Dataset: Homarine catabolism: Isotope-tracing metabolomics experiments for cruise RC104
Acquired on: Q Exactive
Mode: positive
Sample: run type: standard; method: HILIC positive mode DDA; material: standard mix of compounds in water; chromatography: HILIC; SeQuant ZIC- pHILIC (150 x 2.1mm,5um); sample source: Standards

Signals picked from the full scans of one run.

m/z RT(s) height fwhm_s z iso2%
94.5471 21 1.5e4 31 - -
195.1226 21 7.6e3 18 - -
213.0934 23 7.9e3 18 - -
195.1226 35 7.9e3 10 - -
195.1226 41 9.7e3 11 - -
213.0945 44 8.9e3 29 - -
84.0579 47 4.0e4 27 - -
83.0560 47 2.1e4 11 - -
95.0494 59 8.2e3 14 - -
139.0501 65 8.7e3 81 - -
83.0560 68 2.1e4 15 - -
564.1421 76 3.8e4 16 1 -
84.0579 76 3.4e4 29 - -
592.1733 76 1.4e4 18 - -
335.0103 77 9.8e3 12 - -
459.0548 83 2.2e4 13 - -
453.0466 83 8.4e3 13 - -
369.1992 83 7.7e3 12 - -
415.0910 85 1.9e4 12 - -
133.0318 85 1.4e4 12 - -
265.0560 85 1.3e4 22 - -
370.1350 85 9.8e3 9 - -
394.2432 86 1.9e4 21 - -
408.2224 86 1.1e4 19 - -
335.2060 88 4.1e4 18 - -
173.0807 88 4.0e4 37 - -
366.1755 88 2.8e4 20 - -
291.1798 88 1.9e4 20 - -
261.1330 88 1.9e4 22 - -
439.0689 88 8.7e3 13 - -
223.1075 88 7.8e3 7 - -
338.1805 89 3.4e4 13 - -
394.2067 89 2.4e4 19 - -
277.1544 89 1.4e4 20 - -
340.2327 89 1.1e4 15 - -
324.2013 91 3.2e4 17 - -
336.2376 91 2.0e4 20 - -
348.2012 91 1.8e4 27 - -
378.1755 91 1.2e4 31 - -
254.1359 91 1.2e4 15 - -
341.1203 91 8.7e3 13 - -
205.1433 92 4.0e4 22 - -
353.1997 92 8.5e3 19 - -
460.2689 92 7.7e3 28 - -
380.1911 93 2.2e4 27 - -
187.0964 93 2.0e4 24 - -
356.1556 93 1.9e4 25 - -
231.1224 93 1.6e4 33 - -
352.1597 93 1.1e4 20 - -
422.2644 93 9.8e3 13 - -
147.1015 93 9.0e3 10 - -
377.1914 93 8.4e3 9 - -
404.2064 95 1.9e4 33 - -
129.0910 95 1.7e4 27 - -
155.0702 95 1.2e4 31 - -
340.1750 95 1.0e4 12 - -
183.0780 95 9.7e3 9 - -
387.1798 95 9.2e3 30 - -
296.1489 95 9.1e3 9 - -
169.0857 95 7.7e3 26 - -
276.1439 96 3.8e4 24 - -
252.2166 96 3.7e4 14 - -
236.1490 96 3.2e4 22 - -
322.2220 96 2.8e4 22 - -
83.0657 96 2.7e4 35 - -
266.2421 96 2.7e4 14 - -
204.1228 96 2.5e4 20 - -
287.0888 96 1.8e4 11 - -
227.0887 96 1.6e4 27 - -
190.0497 96 1.6e4 43 - -
150.1124 96 1.4e4 30 - -
278.1959 96 1.3e4 26 - -
218.1385 96 1.2e4 25 - -
363.1758 96 1.2e4 8 - -
378.2117 96 1.1e4 23 - -
262.2171 96 8.6e3 10 - -
306.1907 98 4.0e4 22 - -
306.1543 98 3.8e4 25 1 -
217.1593 98 3.7e4 27 1 -
334.1856 98 2.5e4 20 - -
175.1790 98 2.0e4 24 - -
285.1399 98 1.8e4 30 - -
307.1860 98 1.2e4 7 - -
538.1181 98 1.2e4 20 - -
343.0042 98 1.2e4 14 - -
327.1046 98 1.2e4 15 - -
246.1698 98 1.1e4 17 - -
238.2109 98 9.9e3 23 - -
171.1538 98 8.3e3 7 - -
271.0574 99 2.0e4 25 - -
222.1334 99 1.9e4 22 - -
247.1173 99 1.7e4 17 - -
158.1538 99 1.7e4 34 - -
191.1177 99 1.7e4 33 - -
300.0930 99 1.2e4 6 - -
200.1280 99 1.2e4 29 - -
336.2012 99 1.0e4 17 - -
260.1854 99 1.0e4 36 - -
431.0858 99 9.7e3 13 - -
316.1751 99 9.4e3 20 - -
